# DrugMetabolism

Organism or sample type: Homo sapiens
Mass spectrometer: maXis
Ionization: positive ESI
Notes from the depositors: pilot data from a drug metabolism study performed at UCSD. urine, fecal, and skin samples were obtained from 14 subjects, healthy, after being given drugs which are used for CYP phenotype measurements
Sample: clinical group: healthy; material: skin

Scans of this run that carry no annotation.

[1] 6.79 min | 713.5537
713.553, 1000; 711.991, 8; 711.527, 52; 711.476, 18; 710.986, 13; 710.519, 80
709.597, 13; 709.556, 19; 709.514, 20; 679.460, 9; 655.548, 9; 411.367, 8
323.268, 10; 289.218, 11; 283.247, 10; 281.253, 12; 279.242, 9; 233.176, 20
231.212, 11; 228.199, 8; 227.200, 30; 195.804, 9; 173.152, 8; 133.112, 13
133.082, 13; 117.090, 36; 115.109, 13; 108.081, 9

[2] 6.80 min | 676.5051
674.461, 35; 673.501, 42; 523.388, 35; 465.344, 35; 425.310, 37; 407.299, 38
365.138, 57; 349.260, 56; 291.220, 134; 261.207, 28; 234.178, 36; 233.175, 392
231.194, 115; 203.163, 64; 176.136, 80; 175.132, 818; 174.156, 84; 173.152, 789
159.141, 33; 157.121, 36; 145.122, 51; 118.091, 59; 117.088, 1000; 116.114, 41
115.108, 779; 115.073, 122; 101.092, 108; 99.077, 44

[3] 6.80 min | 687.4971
685.558, 257; 684.474, 117; 683.970, 133; 485.345, 71; 429.285, 92; 371.243, 82
330.235, 77; 309.223, 78; 272.199, 117; 243.176, 417; 233.175, 255; 231.194, 135
227.200, 456; 214.155, 480; 195.148, 80; 185.132, 417; 175.132, 368; 174.152, 143
173.152, 1000; 137.103, 243; 117.088, 523; 115.108, 508; 115.071, 126; 108.083, 247
101.093, 103; 99.079, 125; 87.040, 74; 81.027, 224

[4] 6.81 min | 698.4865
698.489, 1000; 696.603, 20; 696.538, 63; 696.009, 102; 695.543, 46; 621.415, 45
496.830, 22; 423.354, 20; 371.239, 20; 330.243, 19; 323.259, 82; 301.217, 25
281.256, 19; 279.147, 20; 272.195, 31; 248.167, 24; 243.173, 43; 241.218, 53
231.194, 35; 227.200, 55; 214.160, 45; 175.136, 34; 173.153, 30; 133.087, 31
117.092, 38; 115.110, 41; 101.091, 32; 99.075, 24

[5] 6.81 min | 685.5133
683.965, 265; 683.538, 150; 683.462, 420; 682.567, 205; 429.288, 149; 425.313, 95
371.240, 132; 307.261, 129; 301.218, 114; 291.217, 129; 289.242, 125; 272.197, 237
243.174, 638; 233.174, 423; 231.195, 362; 214.155, 1000; 185.134, 286; 175.131, 566
174.156, 104; 173.152, 995; 157.121, 174; 118.092, 116; 117.088, 857; 115.109, 662
115.073, 215; 101.093, 188; 99.078, 268; 81.027, 371

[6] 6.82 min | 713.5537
713.553, 1000; 711.536, 20; 711.431, 8; 710.596, 11; 710.526, 14; 709.618, 10
439.365, 5; 309.285, 7; 281.254, 6; 243.179, 5; 233.176, 11; 228.207, 6
227.201, 10; 214.157, 10; 195.148, 6; 175.129, 6; 117.088, 10; 115.077, 6

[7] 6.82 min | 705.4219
705.422, 1000; 703.504, 34; 673.415, 10; 365.139, 26; 291.214, 17; 284.269, 22
283.262, 52; 271.261, 12; 255.234, 18; 254.225, 15; 253.215, 90; 233.177, 50
231.192, 11; 228.203, 40; 227.201, 251; 203.160, 10; 175.133, 18; 174.155, 12
173.153, 26; 171.139, 14; 159.134, 12; 157.118, 16; 133.083, 18; 117.089, 80
115.109, 37; 115.071, 11; 108.081, 11; 101.093, 11

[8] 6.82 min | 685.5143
685.516, 111; 683.963, 169; 683.510, 111; 682.550, 96; 601.425, 91; 371.245, 93
330.240, 111; 311.217, 105; 301.720, 98; 291.220, 125; 289.236, 111; 272.195, 226
249.205, 93; 243.175, 448; 233.176, 388; 231.195, 426; 227.201, 114; 214.155, 666
185.133, 469; 175.130, 393; 173.152, 1000; 159.135, 97; 137.104, 177; 117.088, 703
115.109, 578; 108.083, 156; 99.077, 174; 81.027, 398

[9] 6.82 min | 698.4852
698.486, 1000; 696.957, 18; 696.574, 29; 696.546, 35; 696.482, 29; 696.018, 53
695.551, 69; 694.565, 25; 680.470, 19; 496.335, 17; 467.810, 26; 467.305, 29
409.266, 18; 351.222, 26; 323.263, 55; 307.262, 24; 306.207, 32; 283.265, 26
281.257, 29; 243.174, 23; 228.202, 34; 227.201, 128; 215.150, 19; 214.156, 18
186.124, 34; 185.134, 42; 117.088, 67; 115.105, 32

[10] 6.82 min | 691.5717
689.510, 53; 509.370, 48; 301.717, 38; 291.215, 42; 272.698, 36; 255.159, 29
243.175, 57; 233.170, 65; 231.195, 55; 228.202, 210; 227.200, 1000; 215.151, 61
214.154, 124; 195.146, 34; 186.123, 29; 185.136, 54; 175.132, 95; 174.157, 42
173.152, 145; 166.125, 61; 133.088, 35; 117.088, 106; 115.109, 60; 115.072, 61
108.082, 62; 101.092, 36; 99.077, 34; 81.027, 88

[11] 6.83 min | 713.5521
713.554, 1000; 711.551, 18; 711.493, 11; 710.981, 5; 710.606, 12; 710.573, 12
709.594, 5; 513.368, 5; 323.260, 7; 231.198, 7; 228.204, 10; 227.194, 12
214.153, 11; 185.130, 6; 175.130, 6; 173.150, 8; 171.135, 7; 117.088, 11
115.109, 7

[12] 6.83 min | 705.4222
705.423, 1000; 703.506, 72; 702.545, 28; 702.488, 30; 701.551, 43; 407.307, 18
365.138, 24; 365.111, 18; 291.234, 27; 284.257, 21; 283.265, 127; 281.245, 21
253.220, 21; 234.178, 23; 233.176, 27; 228.201, 37; 227.200, 464; 204.154, 21
175.130, 88; 174.153, 24; 173.153, 82; 171.137, 18; 133.082, 18; 117.088, 87
115.108, 58; 115.074, 18; 108.082, 20; 101.091, 20

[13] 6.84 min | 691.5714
689.533, 30; 506.343, 23; 447.298, 33; 315.280, 25; 301.721, 25; 273.194, 49
272.193, 33; 243.176, 34; 233.171, 37; 231.195, 50; 228.206, 205; 227.200, 1000
214.154, 63; 195.148, 31; 186.124, 26; 185.133, 56; 175.131, 54; 174.154, 29
173.153, 110; 171.135, 22; 166.127, 55; 161.118, 27; 137.105, 97; 117.088, 84
115.107, 44; 108.082, 60; 87.039, 42; 81.026, 52

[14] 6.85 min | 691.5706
689.515, 77; 430.286, 34; 429.288, 40; 273.193, 42; 243.176, 31; 241.215, 34
233.174, 34; 228.205, 175; 227.200, 1000; 215.154, 39; 214.151, 49; 196.137, 64
195.802, 57; 195.148, 45; 185.133, 64; 177.118, 32; 175.131, 96; 173.151, 123
166.127, 62; 157.125, 34; 137.104, 33; 117.088, 130; 115.108, 123; 115.071, 50
108.083, 48; 101.092, 91; 87.041, 43; 81.028, 58

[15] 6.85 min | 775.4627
775.464, 1000; 773.604, 107; 772.596, 57; 772.563, 43; 772.493, 35; 771.665, 21
771.592, 30; 771.536, 52; 597.428, 16; 457.333, 19; 443.358, 18; 441.373, 18
333.294, 16; 328.210, 16; 310.285, 34; 309.277, 84; 305.248, 17; 297.279, 32
283.266, 20; 281.252, 20; 269.243, 23; 267.236, 20; 254.216, 23; 227.199, 70
177.110, 18; 175.131, 20; 133.085, 17; 117.089, 33

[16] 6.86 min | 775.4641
775.464, 1000; 773.595, 105; 772.667, 25; 772.594, 110; 772.532, 25; 771.590, 125
594.509, 21; 479.405, 21; 441.353, 33; 412.362, 20; 411.364, 22; 388.285, 23
310.282, 32; 309.281, 102; 297.278, 20; 284.269, 22; 281.248, 21; 279.235, 25
227.206, 48; 221.138, 28; 213.184, 36; 206.142, 31; 200.117, 22; 199.130, 19
197.154, 19; 177.114, 21; 117.088, 45; 89.054, 27

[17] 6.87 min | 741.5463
741.550, 1000; 739.582, 74; 738.887, 17; 738.595, 65; 737.586, 25; 411.354, 21
349.256, 27; 291.216, 24; 241.217, 93; 239.231, 17; 233.177, 73; 227.206, 28
204.158, 17; 195.147, 23; 176.134, 25; 175.132, 109; 166.125, 26; 159.140, 15
146.110, 24; 137.103, 34; 135.115, 17; 133.082, 29; 117.088, 128; 115.073, 31
111.081, 17; 108.080, 40; 99.075, 61; 87.040, 29

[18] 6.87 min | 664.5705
664.575, 314; 662.563, 42; 662.397, 466; 661.950, 69; 661.525, 55; 661.393, 731
660.963, 41; 647.545, 33; 625.856, 31; 608.388, 46; 607.391, 45; 551.325, 73
401.265, 49; 385.301, 38; 311.304, 31; 307.137, 35; 271.227, 35; 254.220, 59
253.218, 432; 247.169, 33; 239.167, 37; 235.207, 42; 228.202, 184; 227.200, 1000
177.108, 56; 171.134, 42; 102.065, 31; 89.057, 41

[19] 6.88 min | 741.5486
741.547, 1000; 739.581, 92; 739.493, 52; 738.587, 112; 738.515, 28; 737.578, 50
723.567, 22; 411.365, 31; 292.224, 24; 291.216, 35; 262.193, 22; 242.216, 23
241.219, 88; 233.173, 85; 195.149, 31; 176.137, 21; 175.132, 195; 166.126, 38
157.119, 25; 137.104, 78; 118.089, 26; 117.088, 180; 115.108, 32; 115.070, 65
108.083, 66; 101.092, 34; 99.076, 35; 87.040, 32

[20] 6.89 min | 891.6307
889.660, 963; 888.638, 936; 888.101, 507; 887.626, 860; 795.544, 392; 737.497, 689
679.464, 815; 621.419, 401; 563.377, 412; 505.331, 653; 389.249, 476; 331.228, 434
302.205, 468; 273.187, 588; 244.164, 995; 243.161, 328; 241.218, 423; 233.178, 294
215.143, 678; 186.121, 795; 177.117, 465; 175.132, 958; 159.134, 384; 157.121, 431
157.099, 412; 117.088, 1000; 115.073, 487; 99.075, 493

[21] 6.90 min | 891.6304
889.647, 953; 888.637, 924; 888.107, 547; 887.650, 614; 737.503, 479; 679.455, 628
621.413, 694; 619.406, 390; 563.373, 543; 505.347, 535; 447.296, 537; 389.259, 635
360.251, 365; 331.227, 500; 302.208, 770; 293.200, 365; 273.187, 661; 244.164, 1000
233.172, 716; 215.143, 890; 186.121, 555; 185.117, 369; 175.132, 792; 157.120, 743
157.102, 498; 117.089, 867; 101.092, 569; 99.077, 833

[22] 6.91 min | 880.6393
878.532, 185; 877.531, 223; 541.394, 141; 483.356, 181; 425.311, 119; 367.267, 128
349.257, 188; 320.738, 153; 320.236, 237; 291.217, 444; 289.198, 98; 262.196, 311
255.232, 98; 233.175, 1000; 215.162, 147; 204.153, 198; 195.146, 195; 175.132, 839
173.119, 116; 166.125, 221; 157.121, 185; 137.106, 362; 117.087, 682; 115.072, 417
108.081, 394; 101.091, 295; 99.077, 170; 87.041, 214

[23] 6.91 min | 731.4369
731.436, 1000; 729.576, 122; 729.520, 93; 729.018, 30; 728.609, 30; 728.560, 69
728.502, 96; 728.195, 21; 728.018, 88; 727.567, 65; 727.434, 23; 453.353, 19
407.379, 29; 407.361, 19; 402.245, 19; 349.241, 20; 310.284, 51; 309.279, 142
269.249, 30; 253.211, 33; 233.173, 34; 227.201, 47; 137.107, 22; 126.064, 19
118.064, 18; 117.086, 39; 101.095, 24; 100.070, 19

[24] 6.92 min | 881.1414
879.531, 118; 878.534, 223; 877.528, 302; 541.396, 106; 483.353, 166; 465.358, 99
407.303, 178; 367.264, 106; 349.258, 240; 320.240, 280; 291.215, 415; 262.195, 453
253.190, 128; 233.174, 1000; 224.172, 135; 204.153, 365; 195.151, 133; 176.133, 97
175.133, 667; 173.115, 100; 166.128, 204; 157.120, 290; 137.105, 373; 117.087, 546
115.073, 292; 108.084, 125; 99.075, 167; 87.040, 135

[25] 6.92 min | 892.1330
889.650, 464; 888.648, 500; 888.599, 296; 888.097, 523; 853.581, 383; 795.542, 493
737.501, 969; 680.467, 333; 679.459, 523; 621.417, 426; 563.377, 338; 505.343, 426
447.298, 639; 389.254, 301; 360.246, 383; 331.232, 555; 302.207, 776; 273.186, 1000
244.166, 722; 233.173, 369; 215.148, 434; 186.123, 699; 175.132, 571; 157.105, 321
117.088, 634; 115.074, 389; 101.091, 255; 99.075, 591

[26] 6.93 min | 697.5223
697.523, 1000; 695.974, 24; 695.539, 62; 695.474, 40; 695.021, 18; 694.604, 22
694.551, 39; 694.509, 27; 693.546, 24; 682.645, 15; 679.462, 15; 554.374, 21
496.329, 24; 438.298, 32; 411.363, 18; 409.272, 29; 389.254, 27; 363.247, 17
351.243, 16; 285.246, 24; 283.262, 35; 269.237, 21; 267.174, 16; 242.213, 69
241.215, 213; 177.114, 17; 117.088, 31; 81.028, 21

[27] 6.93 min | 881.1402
878.539, 127; 877.521, 132; 657.482, 110; 541.402, 101; 483.356, 156; 425.311, 105
367.271, 118; 349.258, 184; 320.242, 188; 309.226, 106; 292.218, 106; 291.217, 465
262.197, 549; 233.176, 702; 224.169, 101; 204.154, 397; 195.148, 215; 176.135, 133
175.132, 1000; 166.127, 253; 157.121, 427; 137.105, 464; 117.088, 834; 115.072, 353
108.083, 427; 101.092, 187; 99.078, 354; 87.040, 249

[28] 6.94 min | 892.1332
889.651, 400; 888.647, 428; 888.098, 374; 887.645, 314; 853.576, 360; 795.538, 353
737.500, 843; 679.465, 570; 621.418, 337; 563.378, 718; 505.340, 517; 447.302, 360
389.258, 594; 360.255, 390; 331.225, 608; 302.710, 562; 302.207, 993; 273.190, 755
244.166, 1000; 233.177, 598; 215.147, 591; 186.122, 683; 175.133, 579; 157.121, 582
117.088, 783; 115.073, 483; 101.092, 326; 99.076, 376

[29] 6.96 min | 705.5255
703.469, 71; 465.341, 104; 407.299, 83; 365.141, 83; 349.258, 110; 292.224, 55
291.220, 156; 283.265, 164; 282.254, 62; 241.220, 53; 233.176, 508; 231.192, 54
231.161, 101; 228.205, 60; 227.201, 879; 176.135, 82; 175.131, 826; 174.153, 147
173.152, 947; 173.122, 64; 159.137, 78; 118.093, 90; 117.088, 1000; 115.108, 670
115.072, 245; 108.080, 93; 101.092, 207; 99.078, 75

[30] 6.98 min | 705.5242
703.501, 63; 702.487, 68; 411.366, 54; 407.299, 60; 349.266, 78; 291.217, 163
283.264, 91; 234.180, 91; 233.176, 643; 231.197, 80; 231.164, 61; 227.201, 290
203.168, 156; 176.134, 70; 175.131, 603; 175.094, 56; 174.155, 134; 173.152, 562
166.125, 59; 159.135, 61; 145.122, 79; 133.087, 72; 118.091, 82; 117.088, 1000
115.109, 692; 115.074, 135; 101.092, 175; 99.076, 169
